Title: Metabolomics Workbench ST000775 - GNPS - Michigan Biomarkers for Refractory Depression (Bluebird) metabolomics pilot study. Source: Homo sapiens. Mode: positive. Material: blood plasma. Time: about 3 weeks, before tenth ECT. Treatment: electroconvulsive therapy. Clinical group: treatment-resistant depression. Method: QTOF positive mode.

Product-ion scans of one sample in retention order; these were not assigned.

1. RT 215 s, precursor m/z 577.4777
* 568.8472:11
* 560.4711:9
* 560.4482:14
* 560.4047:8
* 560.3396:24
* 560.2795:11
* 559.4965:12
* 559.4647:100
* 542.4675:11
* 541.4825:8
* 541.4537:21
* 523.4486:9
* 497.3959:10
* 473.1447:10
* 405.3824:14
* 403.3442:20
* 391.3659:51
* 391.3461:13
* 383.3646:12
* 319.2609:11
* 195.0385:28
* 151.1273:10

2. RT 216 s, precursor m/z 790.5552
* 790.5537:100
* 787.9867:1
* 772.5471:20
* 727.5040:1
* 184.0734:16

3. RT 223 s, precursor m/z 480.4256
* 480.4270:75
* 463.3962:100
* 463.1302:6
* 445.3929:6
* 445.3323:3
* 427.3472:5
* 371.1060:3
* 371.0950:8
* 355.0623:6
* 341.0190:8
* 314.9864:4
* 297.0800:12
* 286.3090:9
* 281.0488:31
* 267.0106:11
* 239.1552:6
* 225.0420:3
* 223.0616:19
* 207.0323:22
* 177.1103:3
* 133.0838:6
* 89.0610:5

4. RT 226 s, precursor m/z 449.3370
* 389.1215:3
* 373.0519:3
* 284.9331:6
* 259.0679:4
* 256.9608:3
* 238.9505:8
* 232.9876:5
* 207.0968:4
* 195.0361:15
* 116.9735:7
* 60.0668:3
* 59.0633:100

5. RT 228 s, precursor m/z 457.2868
* 457.2849:100
* 440.2606:7
* 422.2697:6
* 401.2346:7
* 401.2174:14
* 397.2653:16
* 397.2359:6
* 396.9853:57
* 355.2458:3
* 353.0941:5
* 345.1653:7
* 341.2339:5
* 337.2419:16
* 337.2064:3
* 323.2270:90
* 314.9872:26
* 293.0413:6
* 293.0066:12
* 289.0992:6
* 256.9668:6
* 232.9805:23
* 59.0625:8

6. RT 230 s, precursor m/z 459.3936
* 442.3435:12
* 442.3251:5
* 441.3381:37
* 424.3607:14
* 403.2340:9
* 403.2129:25
* 402.2243:13
* 401.3459:19
* 398.9927:4
* 396.9923:33
* 359.1168:13
* 347.1745:12
* 339.2193:12
* 338.9690:64
* 336.9344:8
* 314.9888:36
* 291.0896:11
* 257.0059:14
* 256.9709:11
* 234.9910:14
* 195.0387:42
* 59.0625:100

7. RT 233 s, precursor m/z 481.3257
* 464.3849:11
* 464.1380:7
* 463.3137:14
* 446.3662:35
* 428.3753:12
* 421.2687:11
* 420.9677:26
* 361.0071:5
* 356.0747:12
* 338.9774:16
* 327.2903:100
* 316.9695:8
* 282.0578:13
* 281.0438:12
* 275.0114:9
* 257.0084:9
* 256.9644:6
* 223.0612:6
* 195.0394:11
* 195.0296:7
* 168.0728:8
* 167.0690:14

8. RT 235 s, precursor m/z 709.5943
* 709.5893:46
* 700.9496:5
* 692.6055:2
* 692.5620:29
* 692.3621:3
* 649.4680:5
* 649.3605:5
* 647.3535:3
* 425.3094:100
* 349.2618:3
* 291.2141:3
* 267.1794:2
* 233.1738:10
* 184.0787:2
* 175.1405:4
* 175.1270:4
* 117.0911:6
* 59.0526:3

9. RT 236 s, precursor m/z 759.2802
* 759.2759:100
* 756.8766:4
* 699.4183:3
* 699.3828:3
* 699.2429:3
* 699.1249:4
* 653.0413:3
* 595.3516:2
* 565.0983:6
* 565.0722:6
* 504.1075:6
* 503.1211:3
* 416.0383:3
* 371.0529:26
* 341.0092:7
* 329.0099:2
* 282.0475:7
* 281.0471:3
* 221.0846:4
* 185.0740:3
* 184.0716:17
* 59.0610:5

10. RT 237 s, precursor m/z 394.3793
* 394.3803:56
* 377.3476:9
* 377.3221:7
* 377.2794:3
* 377.2683:14
* 293.0088:25
* 232.9859:22
* 195.1216:13
* 149.0189:6
* 146.8780:5
* 133.0850:3
* 89.0615:2
* 59.0622:100

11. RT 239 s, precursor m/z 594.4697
* 594.4669:100
* 577.4941:38
* 577.4595:6
* 559.5178:6
* 559.4799:53
* 559.4412:9
* 541.4543:24
* 536.4449:4
* 534.2652:6
* 523.4455:12
* 513.4572:6
* 487.0517:11
* 473.2712:5
* 422.2224:5
* 405.3712:5
* 400.3783:7
* 279.2355:37
* 261.2304:7
* 195.0316:4
* 184.0724:6
* 137.1338:4
* 100.1138:13

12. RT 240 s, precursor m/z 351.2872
* 351.2886:100
* 334.3178:4
* 333.0829:2
* 306.9698:4
* 293.0066:4
* 273.9174:3
* 263.0583:3
* 244.9378:2
* 232.9865:16
* 227.1751:5
* 222.8978:3
* 222.7925:3
* 195.0355:3
* 195.0281:3
* 157.1927:6
* 152.1005:3
* 149.0257:4
* 148.8838:6
* 146.8758:5
* 146.8681:2
* 59.0652:3
* 56.9762:2

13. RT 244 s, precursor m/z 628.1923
* 628.1937:54
* 611.1737:5
* 593.1553:8
* 445.1197:28
* 429.0881:14
* 371.1021:100
* 355.0698:91
* 341.0176:19
* 297.0833:9
* 285.0096:2
* 281.0522:20
* 266.9993:18
* 241.0750:3
* 223.0635:24
* 207.0325:7
* 73.0484:3

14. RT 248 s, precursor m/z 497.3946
* 480.4114:17
* 480.3878:33
* 479.3587:4
* 478.9339:17
* 462.3998:7
* 437.0426:4
* 429.3773:34
* 379.2433:8
* 377.0437:4
* 360.3341:15
* 332.9477:11
* 284.1707:10
* 283.1812:16
* 256.9691:13
* 185.0749:22
* 184.0788:11
* 184.0669:11
* 104.1078:3
* 59.0637:100

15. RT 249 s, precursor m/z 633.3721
* 633.3795:32
* 616.1821:44
* 616.1545:8
* 573.4091:23
* 571.1775:13
* 556.1499:2
* 555.1620:12
* 503.8394:2
* 498.1562:21
* 375.0942:6
* 373.0941:6
* 195.0374:100
* 184.0762:10
* 59.0628:4

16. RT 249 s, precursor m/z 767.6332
* 767.6286:52
* 750.6168:30
* 750.5791:7
* 483.3522:100
* 349.2637:2
* 233.1758:8
* 175.1338:8
* 117.0919:5
* 59.0518:2

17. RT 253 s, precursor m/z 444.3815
* 444.3864:60
* 427.3612:29
* 427.3328:3
* 427.3020:11
* 427.2487:4
* 409.4130:10
* 409.3878:9
* 409.3300:100
* 391.3901:3
* 383.9832:2
* 339.2870:30
* 279.9891:3
* 277.9195:3
* 265.2580:3
* 250.1741:3
* 175.0744:3
* 166.0910:3
* 165.0939:3
* 151.0776:5
* 145.0837:12
* 121.1023:3
* 59.0621:5

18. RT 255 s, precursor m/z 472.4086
* 472.4086:100
* 437.4052:14
* 413.2608:12
* 409.4052:13
* 315.2632:4
* 245.8976:5
* 59.0624:50

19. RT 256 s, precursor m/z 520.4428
* 520.4501:100
* 502.3544:20
* 485.3801:28
* 195.0365:25
* 184.0759:15
* 165.0923:8
* 133.0820:12
* 104.1100:6
* 59.0727:4
* 59.0634:27

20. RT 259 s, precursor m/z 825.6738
* 825.6785:75
* 808.6492:39
* 807.5619:2
* 541.3918:100
* 407.2961:2
* 349.2584:2
* 291.2150:4
* 233.1730:8
* 175.1311:9
* 117.0913:5

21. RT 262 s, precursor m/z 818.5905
* 818.5895:100
* 800.5734:28
* 800.4863:1
* 765.5751:1
* 759.4628:1
* 678.4554:1
* 604.4282:1
* 389.0672:1
* 253.0774:1
* 195.0306:1
* 185.0792:1
* 184.0728:17

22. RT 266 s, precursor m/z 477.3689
* 435.1598:100
* 417.0089:70
* 319.1806:21
* 229.0039:15
* 214.9589:8
* 195.0347:62
* 59.0633:97

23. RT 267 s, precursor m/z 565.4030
* 565.4037:100
* 547.3796:2
* 485.3377:7
* 427.2975:7
* 371.0566:98
* 361.2520:5
* 329.0074:11
* 310.9951:6
* 283.2113:2
* 268.9496:2
* 223.1455:2
* 211.1497:2
* 195.0365:27
* 183.1218:2
* 157.1019:3
* 145.1016:3
* 137.0961:3
* 133.1008:4
* 116.9666:4

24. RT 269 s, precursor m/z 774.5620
* 774.5527:100
* 756.5497:52
* 714.4731:1
* 185.0765:1
* 184.0729:22

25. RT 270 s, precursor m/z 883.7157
* 883.7191:88
* 866.6906:35
* 599.4348:100
* 349.2586:4
* 291.2151:4
* 233.1742:6
* 175.1322:8
* 117.0909:3

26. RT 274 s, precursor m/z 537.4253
* 537.4319:100
* 521.1669:13
* 520.3392:7
* 520.1252:18
* 504.1127:23
* 504.0801:10
* 479.3755:29
* 436.1917:6
* 420.2479:9
* 417.1478:27
* 292.2549:5
* 282.0505:17
* 281.0579:15
* 259.0667:9
* 239.0137:7
* 238.9985:20
* 200.1919:4
* 195.0333:38
* 147.0700:5
* 100.1101:7
* 85.0334:5
* 59.0625:26

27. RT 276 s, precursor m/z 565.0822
* 565.0763:12
* 371.0552:100
* 353.0465:3
* 329.0063:11
* 310.9986:7
* 195.0351:27

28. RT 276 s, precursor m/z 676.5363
* 676.5403:5
* 616.1769:4
* 339.3453:89
* 338.3425:100
* 322.3198:11
* 321.3165:10
* 304.3103:4
* 303.3042:5

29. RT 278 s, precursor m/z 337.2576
* 320.2845:3
* 319.2183:28
* 279.0911:100
* 277.0202:10
* 237.0822:3
* 216.9561:8
* 201.0435:17
* 143.1226:6
* 130.8954:4
* 116.9680:4
* 59.0615:31

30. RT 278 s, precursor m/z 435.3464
* 435.3437:100
* 418.1602:57
* 417.3406:6
* 379.2885:8
* 375.3177:7
* 365.2648:6
* 361.2660:5
* 347.2593:6
* 323.2278:7
* 314.9888:12
* 309.2059:5
* 295.1901:6
* 281.1768:7
* 277.1769:7
* 253.1435:5
* 249.1470:5
* 235.1336:5
* 225.1147:5
* 209.1175:5
* 165.0963:5
* 153.0552:10
* 125.0595:5
